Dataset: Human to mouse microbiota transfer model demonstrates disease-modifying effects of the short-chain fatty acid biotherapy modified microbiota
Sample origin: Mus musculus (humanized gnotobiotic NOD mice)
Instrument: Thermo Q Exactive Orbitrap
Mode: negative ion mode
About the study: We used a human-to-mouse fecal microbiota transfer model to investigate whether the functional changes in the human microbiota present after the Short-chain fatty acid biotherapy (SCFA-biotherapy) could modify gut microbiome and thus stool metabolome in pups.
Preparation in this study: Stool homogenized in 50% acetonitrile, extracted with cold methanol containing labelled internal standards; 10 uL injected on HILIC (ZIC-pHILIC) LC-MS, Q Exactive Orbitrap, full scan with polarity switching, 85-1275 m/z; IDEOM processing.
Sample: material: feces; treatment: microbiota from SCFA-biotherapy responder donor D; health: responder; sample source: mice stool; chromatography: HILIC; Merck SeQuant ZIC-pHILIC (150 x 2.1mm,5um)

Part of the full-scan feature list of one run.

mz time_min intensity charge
236.0673 9.69 4.5e5 -
274.1408 9.69 4.0e5 -
256.1184 9.69 3.6e5 -
236.0561 9.71 1.4e6 -
176.9860 9.71 1.0e6 -
315.1196 9.71 9.8e5 -
336.1307 9.71 3.5e5 -
245.0932 9.72 3.3e6 -
231.1235 9.72 6.2e5 -
116.0351 9.72 4.0e5 -
220.0362 9.72 3.7e5 -
217.0544 9.72 3.7e5 -
238.1082 9.72 3.5e5 -
170.0456 9.76 6.4e5 -
316.1029 9.76 3.8e5 -
356.0982 9.76 3.7e5 -
313.0913 9.76 3.4e5 -
254.1024 9.77 9.3e5 -
291.1086 9.77 5.6e5 -
216.0507 9.79 3.1e6 -
342.1665 9.79 1.6e6 1
220.0640 9.79 8.0e5 -
375.1193 9.79 6.1e5 -
651.3091 9.79 5.1e5 -
156.0300 9.79 4.6e5 -
368.1456 9.79 4.3e5 -
204.0305 9.79 4.0e5 -
431.0950 9.79 3.7e5 -
341.0507 9.80 7.0e5 -
262.0578 9.80 6.4e5 -
340.1030 9.80 3.5e5 -
498.1348 9.82 4.1e5 -
160.0401 9.82 4.0e5 -
258.0510 9.83 1.2e6 -
271.0455 9.83 3.8e5 -
260.0769 9.83 3.8e5 -
186.9704 9.83 3.4e5 -
321.1088 9.83 3.2e5 -
451.0656 9.85 1.8e6 -
279.0381 9.85 9.2e5 -
